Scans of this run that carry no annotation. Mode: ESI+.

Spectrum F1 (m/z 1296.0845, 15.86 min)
659.2883 999
660.2917 346
977.9364 116
661.2955 72
637.3068 62
1293.5916 35

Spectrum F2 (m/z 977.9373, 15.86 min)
659.2873 999
977.9376 563
660.2906 363
637.3062 76
974.9386 43

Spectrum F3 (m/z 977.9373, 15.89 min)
659.2876 999
977.9381 636
660.2914 346
637.3065 60
974.9371 34

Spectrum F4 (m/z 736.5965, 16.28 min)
381.2968 999
378.2888 389
557.4412 187
245.1587 46

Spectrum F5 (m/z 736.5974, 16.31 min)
381.2969 999
378.2894 320
557.4412 165
245.1588 43

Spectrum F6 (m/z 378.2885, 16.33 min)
131.0014 999
378.2883 897
341.2372 474
323.2260 432
112.0275 376
359.2472 271
223.0485 258

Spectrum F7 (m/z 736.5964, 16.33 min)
381.2969 999
378.2893 384
557.4416 169
245.1585 50

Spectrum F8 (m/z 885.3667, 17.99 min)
119.0850 999
885.3655 794
689.2409 102
377.0553 98
649.2104 91
807.3184 57
571.1614 51
495.1353 49
767.2891 46

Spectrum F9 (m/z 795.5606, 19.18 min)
795.5576 999
117.0910 440
175.1319 330
99.0798 241
108.0860 166
157.1223 143
81.0313 91

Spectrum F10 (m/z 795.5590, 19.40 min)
795.5577 999
117.0908 432
175.1328 265
233.1746 198
99.0799 194
108.0854 159
157.1223 150
291.2168 75

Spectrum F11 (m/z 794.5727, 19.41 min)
117.0910 999
175.1325 725
99.0797 552
233.1746 463
389.2498 177

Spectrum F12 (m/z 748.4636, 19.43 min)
119.0851 999
731.4343 190
133.0646 60
91.0542 50

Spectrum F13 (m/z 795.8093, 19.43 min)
117.0906 999
175.1323 593
108.0854 506
233.1743 468
99.0798 420
157.1218 318
291.2166 225
409.2666 214

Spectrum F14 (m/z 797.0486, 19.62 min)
794.5664 999
117.0912 941
175.1328 659
99.0805 472
233.1735 451
157.1225 322
291.2159 199
409.2666 149

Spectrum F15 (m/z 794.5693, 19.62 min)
117.0910 999
175.1326 546
99.0800 524
233.1756 506
81.0309 278
389.2557 223
467.3094 137

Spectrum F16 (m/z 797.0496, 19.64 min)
794.5697 999
117.0905 792
175.1319 650
99.0804 490
233.1754 468
157.1220 392
108.0855 373
291.2146 212
438.2838 180

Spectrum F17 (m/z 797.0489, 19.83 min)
794.3201 999
117.0909 818
175.1322 425
233.1740 381
264.2675 364
81.0313 297
99.0807 279
157.1236 235
409.2686 234
291.2153 215
380.2502 166

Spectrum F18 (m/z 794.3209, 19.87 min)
794.3167 999
117.0907 714
175.1321 479
99.0799 425
233.1741 404
157.1217 214
791.8004 205
409.2721 151
264.2675 135
447.2945 108
435.2893 101

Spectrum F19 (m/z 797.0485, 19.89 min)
797.0477 999
117.0908 359
794.5686 314
99.0799 157
233.1748 156
186.1239 148
264.2677 103
157.1211 85
81.0304 84
409.2660 60
291.2183 56
505.3350 50
447.2913 48

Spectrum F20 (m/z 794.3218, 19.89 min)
117.0906 999
175.1329 590
233.1747 441
99.0803 372
791.5513 241
389.2544 215
291.2169 189
157.1221 182
438.2871 150
467.3084 129

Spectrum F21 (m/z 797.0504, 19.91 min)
794.5693 999
117.0905 640
175.1329 447
99.0798 293
233.1755 283
264.2690 261
389.2513 166
447.2915 148
313.1986 102

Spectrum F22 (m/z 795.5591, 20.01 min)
795.5579 999
117.0906 332
175.1327 184
233.1737 168
99.0802 140
793.0778 119
81.0308 91
264.2682 89
409.2709 84
157.1216 61
505.3365 61
467.3101 51
438.2871 48

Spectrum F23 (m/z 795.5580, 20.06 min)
795.5568 999
117.0904 424
99.0801 167
175.1328 161
793.0781 159
233.1735 151
157.1222 97
409.2687 83
438.2879 80
264.2687 79
467.3070 74
790.0609 64
505.3358 61

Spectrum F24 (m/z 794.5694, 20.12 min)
794.5724 999
117.0911 672
175.1325 437
99.0804 360
186.1230 303
233.1747 276
157.1219 233
792.8263 230
791.5519 177
291.2193 174
438.2919 155
447.2939 155
380.2483 131
409.2679 130
790.0613 104
612.4130 95
493.3268 85

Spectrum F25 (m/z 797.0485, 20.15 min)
794.5685 999
117.0906 672
175.1334 409
233.1741 348
99.0801 290
409.2675 155
291.2185 138
447.2951 129
496.3272 124
438.2887 105

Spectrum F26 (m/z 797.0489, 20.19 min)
794.5685 999
117.0908 504
175.1326 352
99.0803 293
233.1760 276
291.2162 145
409.2671 145
467.3073 141
380.2453 138
264.2682 110
554.3695 109

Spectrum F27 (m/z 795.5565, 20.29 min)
795.5558 999
117.0904 381
99.0801 239
175.1325 230
233.1752 164
793.0751 159
157.1216 125
81.0306 103
447.2938 68
409.2686 60
525.3507 50

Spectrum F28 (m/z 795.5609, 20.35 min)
795.5570 999
117.0904 639
175.1329 346
233.1736 298
99.0799 291
186.1239 224
157.1216 201
793.0779 191
389.2495 77

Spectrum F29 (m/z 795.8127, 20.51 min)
117.0908 999
175.1323 663
99.0799 619
233.1734 597
186.1229 348
157.1217 319
447.2913 267
790.3126 208
291.2160 204
409.2647 149

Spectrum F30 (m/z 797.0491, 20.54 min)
794.5693 999
117.0903 614
233.1742 383
175.1335 366
99.0803 264
438.2861 161
389.2531 151
409.2726 142
496.3301 121
525.3493 120
313.1995 119

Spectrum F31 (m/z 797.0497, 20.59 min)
794.5680 999
117.0909 506
175.1329 329
99.0807 292
233.1754 265
273.1860 157
409.2671 151
157.1212 139
467.3082 128
447.2939 127
790.3129 109
473.9803 91
563.3801 88

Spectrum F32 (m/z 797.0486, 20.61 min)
794.5698 999
117.0910 495
175.1322 398
99.0806 369
233.1747 240
409.2670 205
157.1221 150
291.2171 147
389.2504 140
447.2952 110
790.3162 98
525.3489 94
493.3250 90

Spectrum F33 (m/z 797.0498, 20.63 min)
794.5680 999
117.0906 540
175.1328 423
99.0804 387
233.1745 269
157.1217 182
409.2669 169
380.2485 121
790.0594 108

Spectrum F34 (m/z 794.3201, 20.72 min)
117.0908 999
175.1325 509
99.0804 450
233.1749 418
157.1224 273
791.3003 269
447.2931 227
409.2683 212
380.2493 208
496.3309 182
438.2881 155
351.2292 146

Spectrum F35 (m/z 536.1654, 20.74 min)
281.0506 999
299.0623 735
147.0653 540
149.0445 442
73.0462 373
503.1073 268
519.1378 171
326.9649 171
536.1653 148
221.0836 141
344.9758 138
225.0429 103
415.0364 102
167.0545 81
265.0203 38

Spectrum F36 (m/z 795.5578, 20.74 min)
795.5568 999
117.0907 297
175.1332 173
99.0799 147
233.1736 138
793.0741 130
157.1212 115
380.2474 106
409.2654 73
438.2881 72
790.3117 62
313.1969 60
496.3284 56
467.3070 55
791.5533 52

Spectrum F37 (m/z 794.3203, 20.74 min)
117.0907 999
175.1324 621
99.0803 426
233.1748 396
108.0853 330
81.0303 275
157.1219 243
790.0613 211
447.2918 202
496.3293 184
389.2502 178
409.2658 147
371.2409 145

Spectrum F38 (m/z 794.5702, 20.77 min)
117.0906 999
175.1322 676
99.0801 547
233.1746 438
157.1215 403
409.2659 247
791.5568 244
273.1874 243
790.0621 214
438.2869 212
389.2513 205
371.2419 186
525.3508 127

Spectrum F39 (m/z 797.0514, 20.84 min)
794.5668 999
117.0906 482
99.0799 358
175.1328 343
233.1732 270
447.2911 173
157.1207 169
554.3733 132
371.2380 126

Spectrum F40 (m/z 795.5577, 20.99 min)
795.5571 999
117.0905 528
175.1326 289
99.0802 247
233.1741 203
157.1218 175
793.3275 170
186.1240 164
380.2465 115
467.3077 100
438.2864 95
496.3308 89
389.2533 89
409.2645 84
291.2152 66
563.3774 62
447.2902 61
612.4131 56

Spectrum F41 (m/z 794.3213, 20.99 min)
117.0908 999
175.1316 534
99.0803 446
233.1747 362
108.0854 295
791.5527 252
157.1221 236
273.1861 182
447.2950 172
409.2677 169
790.3094 164
380.2461 138
438.2908 136
525.3508 113

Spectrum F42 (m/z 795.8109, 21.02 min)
117.0908 999
175.1333 710
99.0800 620
233.1743 507
793.3350 366
157.1225 310
409.2699 286
467.3091 255
438.2888 233
389.2546 209
791.5513 209
291.2182 194
790.3127 186
505.3394 159

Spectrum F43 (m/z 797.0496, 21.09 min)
794.5692 999
117.0907 546
99.0802 371
175.1318 312
233.1751 296
108.0851 202
157.1217 190
409.2685 172
790.0616 166
438.2886 121
525.3520 111
291.2163 103

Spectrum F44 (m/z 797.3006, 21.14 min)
795.5570 999
794.5686 411
117.0909 269
175.1329 179
99.0802 144
233.1742 92
467.3065 71
583.3901 62
409.2650 62
291.2149 58

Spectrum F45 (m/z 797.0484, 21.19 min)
794.5652 999
117.0905 533
175.1327 342
233.1731 300
99.0796 273
409.2691 190
157.1209 163
790.3096 161
380.2448 129
291.2156 126
554.3750 106

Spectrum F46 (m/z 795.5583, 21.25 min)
795.5562 999
117.0907 484
175.1328 297
99.0800 238
233.1745 232
186.1228 210
87.0435 178
438.2881 162
793.0758 160
409.2684 130
157.1224 97
380.2459 97
496.3291 93
525.3502 92
467.3094 91
351.2277 75
244.1656 68
790.3220 61

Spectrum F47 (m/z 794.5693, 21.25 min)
117.0910 999
175.1328 602
233.1752 448
99.0805 391
157.1215 282
438.2877 195
380.2468 182
554.3710 172
409.2653 170
447.2917 159
789.8145 158
583.3901 111

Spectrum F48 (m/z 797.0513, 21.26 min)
794.3190 999
117.0906 659
175.1328 372
233.1749 306
99.0801 296
81.0305 224
380.2479 137
409.2670 124
291.2180 111
496.3304 111
438.2905 100
641.4327 92

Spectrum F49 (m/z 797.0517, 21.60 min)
794.5699 999
117.0904 555
99.0797 334
175.1319 279
233.1745 270
81.0302 152
157.1220 135
380.2455 133
790.3144 121
467.3098 113
554.3699 102
447.2910 101
438.2881 99

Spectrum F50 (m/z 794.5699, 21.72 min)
117.0905 999
175.1328 723
233.1742 476
99.0804 468
108.0860 416
157.1227 305
81.0304 286
409.2663 248
447.2916 248
496.3300 191
525.3482 187
791.5543 185
273.1859 143

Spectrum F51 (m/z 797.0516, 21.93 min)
794.5708 999
117.0909 535
175.1329 285
99.0807 271
233.1747 247
157.1221 165
389.2531 161
438.2878 144
790.3124 102

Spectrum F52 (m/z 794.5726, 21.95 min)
794.5707 999
117.0907 634
175.1325 357
233.1746 253
99.0802 247
157.1218 173
790.3148 132
505.3345 110
438.2876 104
389.2517 91

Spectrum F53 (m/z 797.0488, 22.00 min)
794.5720 999
117.0913 554
175.1322 382
233.1751 371
99.0807 290
157.1228 177
409.2681 171
505.3341 134
273.1877 132
790.0606 110

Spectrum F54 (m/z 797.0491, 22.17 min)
794.5715 999
117.0911 573
175.1336 369
233.1753 252
99.0802 232
157.1223 190
81.0304 177
380.2465 139
496.3293 137
291.2157 135
438.2856 133
790.3182 107

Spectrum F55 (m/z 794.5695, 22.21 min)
117.0914 999
99.0807 516
175.1331 492
233.1752 487
447.2949 156
409.2703 152
554.3702 145
291.2185 132
505.3341 124

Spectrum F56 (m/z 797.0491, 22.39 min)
794.5693 999
117.0910 769
175.1327 445
233.1755 394
99.0806 328
291.2181 167
447.2938 143
525.3492 137
790.3116 132
467.3092 116

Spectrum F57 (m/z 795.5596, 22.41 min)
795.5598 999
117.0908 532
99.0801 317
175.1330 280
186.1240 224
233.1758 200
81.0309 172
793.0827 166
215.1456 146
157.1224 145
409.2692 127
137.1063 117
291.2167 112
438.2886 106
380.2464 88
496.3298 82
612.4129 63

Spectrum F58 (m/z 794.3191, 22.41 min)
117.0911 999
175.1324 589
99.0799 477
233.1739 413
157.1225 267
438.2914 216
380.2456 177
313.1989 127

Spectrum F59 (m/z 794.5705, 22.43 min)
117.0906 999
175.1333 626
233.1756 556
99.0803 506
791.5497 303
157.1213 267
409.2679 224
291.2169 216
447.2939 199
438.2868 194
525.3525 138

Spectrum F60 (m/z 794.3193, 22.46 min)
794.3182 999
117.0911 531
175.1329 318
233.1738 270
108.0856 239
99.0803 202
791.5552 185
81.0307 166
447.2921 145
291.2191 131
157.1224 125
790.3154 118
409.2701 110
505.3384 79
496.3254 77

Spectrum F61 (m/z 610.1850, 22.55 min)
355.0699 999
610.1830 775
73.0463 607
221.0844 512
285.0095 421
281.0505 379
266.9994 365
149.0450 333
147.0656 326
299.0611 290
239.0950 242
418.9981 53

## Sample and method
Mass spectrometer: impact II
This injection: dose: 30 uM; medium: SCFM2; run type: medium control; extract: ethyl acetate liquid-liquid; time: 48 h
Study: Burkholderia trimethoprim SCFM2vsLB
